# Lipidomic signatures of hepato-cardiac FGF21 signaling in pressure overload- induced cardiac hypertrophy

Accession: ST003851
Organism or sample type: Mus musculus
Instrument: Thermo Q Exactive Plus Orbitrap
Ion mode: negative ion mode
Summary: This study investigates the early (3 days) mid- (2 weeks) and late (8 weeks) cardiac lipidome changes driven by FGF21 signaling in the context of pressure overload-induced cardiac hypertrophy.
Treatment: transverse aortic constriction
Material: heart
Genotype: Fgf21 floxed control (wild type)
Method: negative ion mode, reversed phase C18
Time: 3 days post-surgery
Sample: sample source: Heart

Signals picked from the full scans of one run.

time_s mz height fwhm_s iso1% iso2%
871 706.6368 4.7e5 5 48 12
871 1009.7496 1.2e6 6 69 23
871 243.8994 1.2e6 20 - -
872 680.6213 3.4e7 4 48 11
872 794.5986 2.8e6 4 54 14
872 697.6111 2.0e6 4 46 11
872 670.5927 1.1e6 4 57 26
872 712.6473 1.0e6 4 50 10
874 200.8581 6.5e6 6 - -
874 258.9010 2.3e6 6 - -
874 201.8582 1.5e6 6 4 -
874 243.9530 1.3e6 6 - -
874 198.8636 7.0e5 6 - -
874 1028.7707 6.8e5 6 69 26
874 165.8362 6.0e5 6 - -
874 193.9258 5.2e5 7 - -
874 170.8321 5.2e5 6 - -
874 259.9011 5.0e5 6 - -
874 161.9124 4.2e5 6 - -
874 668.6216 1.1e6 5 42 -
874 190.8584 8.8e5 7 - -
874 212.9102 8.5e5 7 - -
874 217.8777 6.2e5 9 - -
874 199.8503 5.7e5 6 - -
874 163.8392 5.7e5 6 - -
874 192.8555 5.6e5 7 - -
874 219.8323 5.3e5 9 - -
874 215.8454 5.3e5 7 - -
874 1054.7867 3.8e5 5 78 26
874 277.8750 3.5e5 8 27 29
874 202.8564 3.3e5 6 - -
876 245.8948 4.2e5 26 - -
878 220.8869 3.6e5 6 - -
883 258.9011 1.0e6 7 - -
889 808.6141 1.7e6 4 62 22
889 711.6267 9.9e5 4 40 16
889 1493.9500 9.5e5 5 83 33
889 828.6503 8.2e5 4 50 18
889 684.6078 6.6e5 4 42 29
889 694.6369 4.2e7 4 47 11
891 771.4803 2.5e6 4 89 -
898 1443.9352 5.3e5 4 91 -
899 1469.9502 3.5e6 5 90 43
899 1445.9499 2.9e6 5 88 45
899 794.6227 5.2e5 4 67 16
900 696.6519 8.8e5 3 46 10
902 1495.9651 3.3e7 4 78 30
902 747.4800 7.4e6 4 85 -
904 708.6521 9.1e5 3 50 12
907 760.4877 8.4e5 5 107 -
907 772.4876 4.3e5 5 91 -
909 1395.9338 9.5e5 5 76 36
909 735.4799 3.3e5 5 92 -
910 1471.9649 4.1e6 5 91 43
911 1421.9504 4.9e6 5 88 40
914 1447.9651 8.7e7 5 89 44
914 723.4793 5.1e6 5 86 -
917 831.4591 5.5e5 5 41 -
919 1473.9799 1.4e7 5 88 41
919 1497.9799 8.6e6 5 67 21
919 748.4872 2.9e6 5 85 -
919 736.4875 1.2e6 5 83 -
920 761.4952 4.4e5 6 90 -
922 1435.9662 4.4e5 7 84 49
926 200.8581 4.0e5 7 - -
927 1397.9498 7.1e5 6 82 39
929 1423.9663 4.3e6 7 80 41
931 1449.9813 6.0e7 5 90 43
931 724.4875 3.3e6 6 94 -
935 737.4955 7.5e5 6 85 -
935 1475.9959 8.9e6 8 88 41
936 749.4950 3.7e5 6 88 -
942 1463.9974 4.6e5 6 86 52
944 1399.9654 4.7e5 9 - -
946 1400.9685 4.4e5 8 - -
947 1425.9818 3.7e6 6 87 40
947 725.4955 9.6e5 6 103 -
947 1451.9968 2.0e7 6 90 44
949 1456.0091 7.6e5 6 - -
950 1478.0116 4.8e6 8 88 -
951 1480.0185 2.0e6 8 32 9
956 186.1027 3.3e5 152 - -
965 1427.9977 3.3e6 8 84 40
965 1401.9813 1.1e6 8 90 42
966 1454.0124 3.1e6 8 84 42
968 1480.0279 1.4e6 7 87 43
976 200.8581 2.4e6 8 - -
976 165.8362 9.8e5 6 - -
976 163.8392 8.9e5 7 - -
976 258.9010 6.8e5 8 - -
976 201.8583 5.8e5 8 - -
976 216.8799 4.7e5 6 - -
976 212.9103 4.4e5 8 - -
976 161.9125 4.2e5 6 - -
976 170.8322 3.7e5 6 - -
976 245.8948 3.3e5 6 - -
977 243.8994 9.5e5 6 - -
977 190.8584 5.8e5 6 - -
977 192.8555 3.8e5 5 - -
980 220.8869 8.8e5 3 - -
980 701.4958 5.0e5 4 79 -
980 1403.9970 1.6e6 7 83 40
980 222.8840 5.2e5 3 - -
982 1430.0132 7.8e5 9 98 42
983 1457.0321 3.3e5 12 52 18
987 192.8554 4.2e5 3 - -
987 153.8674 3.5e5 160 - -
988 159.9745 4.5e5 83 - -
995 161.9125 6.9e5 20 - -
995 222.8839 5.1e5 4 - -
996 163.8392 3.3e6 6 - -
996 165.8362 3.3e6 6 - -
996 167.8333 1.0e6 6 - -
996 172.8292 6.3e5 8 8 41
996 204.9397 4.2e5 31 - -
997 258.9010 1.2e6 42 - -
997 189.8606 8.0e5 14 - -
997 219.8748 5.7e5 12 - -
997 193.9259 4.2e5 14 - -
997 198.8636 4.8e5 28 - -
999 234.8197 4.7e5 34 - -
1003 243.9530 9.6e5 18 - -
1003 340.9410 5.0e5 15 21 -
1005 219.8747 5.0e5 4 - -
1013 200.8581 4.2e6 42 - -
1013 217.8777 2.4e6 14 - -
1013 201.8582 9.5e5 38 6 -
1013 219.8748 7.7e5 9 - -
1014 190.8584 4.1e6 8 - -
1014 192.8554 2.7e6 8 - -
1014 216.8798 1.9e6 12 - -
1014 212.9103 1.0e6 38 - -
1014 194.8525 4.7e5 8 - -
1014 218.8768 3.7e5 10 11 89
1015 163.8392 3.9e6 6 - -
1015 165.8362 3.6e6 6 - -
1015 170.8321 1.3e6 8 5 47
1015 167.8333 1.3e6 6 - -
1015 168.8351 8.4e5 8 - -
1015 197.8514 4.6e5 21 8 30
1015 191.8576 4.4e5 12 - -
1015 293.1763 3.4e5 6 16 -
1015 202.9389 3.3e5 35 - -
1016 195.8544 3.5e5 37 - -
1016 220.8868 1.2e6 3 - -
1016 222.8839 8.9e5 3 - -
1017 218.8754 4.9e5 10 - -
1017 198.9035 3.6e5 49 - -
1017 173.8813 3.4e5 11 - -
1018 340.9409 4.5e5 12 - -
1025 219.8748 4.7e5 8 - -
1025 219.8323 3.8e5 84 - -
1031 219.8748 5.5e5 4 - -
1033 245.8947 2.9e6 66 - -
1033 234.8197 4.0e5 7 - -
1034 243.8994 7.5e6 66 - -
1034 190.8584 3.9e6 5 - -
1034 192.8554 2.6e6 7 - -
1034 163.8392 2.2e6 5 - -
1034 165.8362 2.1e6 5 - -
1034 216.8798 2.0e6 7 - -
1034 171.8842 9.8e5 7 - -
1034 170.8321 9.8e5 7 6 50
1034 219.8748 8.5e5 4 - -
1034 189.8605 7.6e5 7 - -
1034 218.8754 4.9e5 7 - -
1034 194.8525 4.4e5 6 - -
1034 218.8769 3.5e5 7 - -
1034 220.8725 3.4e5 7 - -
1034 244.8971 1.7e6 49 8 8
1034 167.8333 6.9e5 5 - -
1034 191.8576 4.1e5 7 - -
1051 192.8555 1.1e6 7 - -
1051 243.9530 8.3e5 8 - -
1051 247.8923 3.9e5 60 - -
1057 220.8868 4.9e5 7 - -
1068 192.8555 5.2e5 12 - -
1076 220.8869 4.6e5 3 - -
1103 1258.1264 4.9e5 3 94 58
1105 197.8072 2.0e6 75 - -
1111 199.8042 9.6e5 74 - -
1117 195.8101 1.6e6 75 - -
1125 325.1851 5.9e5 80 - -
1127 311.1694 4.7e5 94 - -
1130 339.2007 3.4e5 77 - -
1139 231.9315 3.9e5 10 - -
1139 170.8322 8.6e5 3 - -
1139 168.8352 6.0e5 3 - -
1139 172.8292 4.7e5 3 - -
1139 197.8514 3.3e5 2 - -
1142 248.9606 3.4e5 4 - -
1144 397.8897 3.5e5 8 - -
1147 340.9408 4.7e5 18 19 6
1147 326.8889 3.3e5 12 - -
1148 215.8453 6.4e5 27 - -
1148 202.8563 4.2e5 15 - -
1148 287.9039 3.9e5 19 - -
1149 312.8367 4.3e5 12 - -
